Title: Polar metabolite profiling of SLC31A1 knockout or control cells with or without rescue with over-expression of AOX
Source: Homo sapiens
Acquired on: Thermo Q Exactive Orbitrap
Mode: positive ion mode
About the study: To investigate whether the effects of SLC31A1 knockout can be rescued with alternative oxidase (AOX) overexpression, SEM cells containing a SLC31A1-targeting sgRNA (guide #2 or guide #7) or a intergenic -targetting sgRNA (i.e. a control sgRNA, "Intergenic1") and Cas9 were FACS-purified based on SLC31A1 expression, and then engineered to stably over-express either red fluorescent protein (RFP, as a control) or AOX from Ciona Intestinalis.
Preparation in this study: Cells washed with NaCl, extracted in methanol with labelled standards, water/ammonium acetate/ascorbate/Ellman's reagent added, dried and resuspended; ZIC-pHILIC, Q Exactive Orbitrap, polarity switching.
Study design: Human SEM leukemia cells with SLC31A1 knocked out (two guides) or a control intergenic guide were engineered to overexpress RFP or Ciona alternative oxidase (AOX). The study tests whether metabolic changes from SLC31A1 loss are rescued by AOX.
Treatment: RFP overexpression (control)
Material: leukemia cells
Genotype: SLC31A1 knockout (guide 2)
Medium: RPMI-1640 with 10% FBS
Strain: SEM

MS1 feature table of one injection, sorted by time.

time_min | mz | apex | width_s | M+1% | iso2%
7.40 | 332.060 | 6.3e4 | 25 | - | -
7.40 | 444.378 | 5.7e4 | 7 | - | -
7.43 | 233.113 | 1.8e5 | 45 | - | -
7.43 | 208.045 | 1.7e5 | 64 | - | -
7.43 | 183.124 | 1.1e5 | 20 | - | -
7.43 | 286.055 | 1.1e5 | 18 | - | -
7.43 | 256.115 | 7.9e4 | 16 | - | -
7.43 | 721.501 | 5.9e4 | 21 | - | -
7.43 | 441.160 | 5.1e4 | 9 | - | -
7.45 | 318.079 | 6.6e4 | 14 | - | -
7.45 | 260.124 | 6.4e4 | 24 | - | -
7.45 | 246.001 | 6.1e4 | 12 | - | -
7.45 | 452.320 | 4.6e4 | 15 | - | -
7.48 | 191.103 | 1.9e5 | 31 | - | -
7.48 | 302.086 | 1.1e5 | 57 | - | -
7.48 | 135.076 | 5.4e4 | 12 | - | -
7.50 | 236.014 | 1.1e5 | 64 | - | -
7.50 | 348.139 | 5.8e4 | 21 | - | -
7.50 | 224.039 | 4.3e4 | 11 | - | -
7.53 | 164.067 | 1.8e5 | 42 | - | -
7.53 | 232.129 | 7.1e4 | 20 | - | -
7.53 | 289.102 | 5.5e4 | 27 | - | -
7.53 | 180.087 | 5.2e4 | 30 | - | -
7.53 | 235.101 | 4.2e4 | 14 | - | -
7.55 | 170.129 | 2.4e5 | 25 | - | -
7.55 | 206.066 | 1.6e5 | 24 | - | -
7.55 | 390.102 | 1.6e5 | 55 | - | -
7.55 | 89.034 | 1.5e5 | 17 | - | -
7.55 | 209.059 | 1.2e5 | 18 | - | -
7.55 | 385.073 | 7.8e4 | 31 | - | -
7.55 | 177.160 | 7.1e4 | 27 | - | -
7.55 | 297.107 | 6.8e4 | 24 | - | -
7.55 | 273.108 | 6.8e4 | 12 | - | -
7.58 | 333.128 | 2.3e5 | 87 | - | -
7.58 | 327.102 | 1.3e5 | 58 | - | -
7.58 | 250.988 | 7.3e4 | 51 | - | -
7.58 | 281.105 | 5.7e4 | 17 | - | -
7.58 | 444.378 | 5.6e4 | 15 | - | -
7.58 | 482.149 | 5.4e4 | 29 | - | -
7.58 | 512.160 | 5.3e4 | 30 | - | -
7.58 | 466.154 | 5.1e4 | 18 | - | -
7.58 | 513.145 | 4.4e4 | 18 | - | -
7.60 | 447.112 | 1.1e5 | 28 | - | -
7.60 | 288.119 | 1.0e5 | 18 | - | -
7.60 | 255.108 | 8.0e4 | 31 | - | -
7.60 | 296.085 | 6.9e4 | 17 | - | -
7.60 | 379.097 | 6.3e4 | 8 | - | -
7.60 | 156.048 | 6.0e4 | 9 | - | -
7.60 | 168.069 | 5.6e4 | 16 | - | -
7.60 | 347.107 | 4.8e4 | 9 | - | -
7.60 | 788.608 | 4.6e4 | 11 | - | -
7.63 | 318.128 | 2.2e5 | 19 | - | -
7.63 | 277.090 | 1.0e5 | 20 | - | -
7.63 | 218.113 | 6.7e4 | 18 | - | -
7.63 | 186.040 | 4.3e4 | 12 | - | -
7.63 | 197.056 | 4.1e4 | 9 | - | -
7.65 | 160.133 | 2.3e5 | 21 | - | -
7.65 | 144.102 | 1.0e5 | 16 | - | -
7.65 | 385.134 | 8.3e4 | 17 | - | -
7.65 | 212.055 | 8.2e4 | 34 | - | -
7.65 | 448.118 | 7.3e4 | 10 | - | -
7.65 | 304.102 | 6.0e4 | 30 | - | -
7.65 | 369.078 | 4.6e4 | 12 | - | -
7.68 | 351.042 | 4.4e5 | 12 | - | -
7.68 | 246.097 | 2.7e5 | 22 | - | -
7.68 | 285.071 | 1.7e5 | 72 | - | -
7.68 | 307.065 | 1.6e5 | 69 | - | -
7.68 | 344.096 | 9.1e4 | 66 | - | -
7.68 | 367.015 | 8.8e4 | 9 | - | -
7.68 | 510.144 | 7.3e4 | 21 | - | -
7.68 | 209.003 | 5.6e4 | 9 | - | -
7.68 | 336.128 | 5.2e4 | 19 | - | -
7.70 | 168.077 | 4.3e5 | 21 | - | -
7.70 | 346.086 | 1.2e5 | 37 | - | -
7.70 | 373.074 | 7.3e4 | 34 | - | -
7.70 | 387.089 | 6.5e4 | 40 | - | -
7.70 | 520.104 | 5.2e4 | 7 | - | -
7.73 | 391.086 | 2.4e5 | 21 | - | -
7.73 | 335.096 | 9.4e4 | 51 | - | -
7.73 | 253.111 | 9.4e4 | 51 | - | -
7.73 | 316.112 | 7.6e4 | 19 | - | -
7.75 | 173.092 | 3.6e5 | 22 | - | -
7.75 | 256.045 | 7.6e4 | 10 | - | -
7.75 | 355.063 | 5.4e4 | 12 | - | -
7.78 | 273.119 | 2.0e5 | 36 | - | -
7.78 | 243.097 | 1.9e5 | 21 | - | -
7.78 | 261.108 | 1.4e5 | 61 | - | -
7.78 | 292.083 | 1.1e5 | 13 | - | -
7.78 | 346.112 | 6.3e4 | 18 | - | -
7.78 | 157.049 | 4.8e4 | 16 | - | -
7.80 | 359.038 | 2.4e5 | 9 | - | -
7.80 | 403.097 | 2.1e5 | 48 | - | -
7.80 | 158.092 | 1.8e5 | 27 | - | -
7.80 | 244.129 | 1.3e5 | 15 | - | -
7.80 | 415.083 | 1.3e5 | 31 | - | -
7.80 | 170.118 | 6.2e4 | 10 | - | -
7.80 | 140.082 | 5.5e4 | 27 | - | -
7.83 | 213.123 | 1.7e5 | 16 | - | -
7.83 | 277.074 | 1.3e5 | 30 | - | -
7.83 | 363.139 | 8.6e4 | 33 | - | -
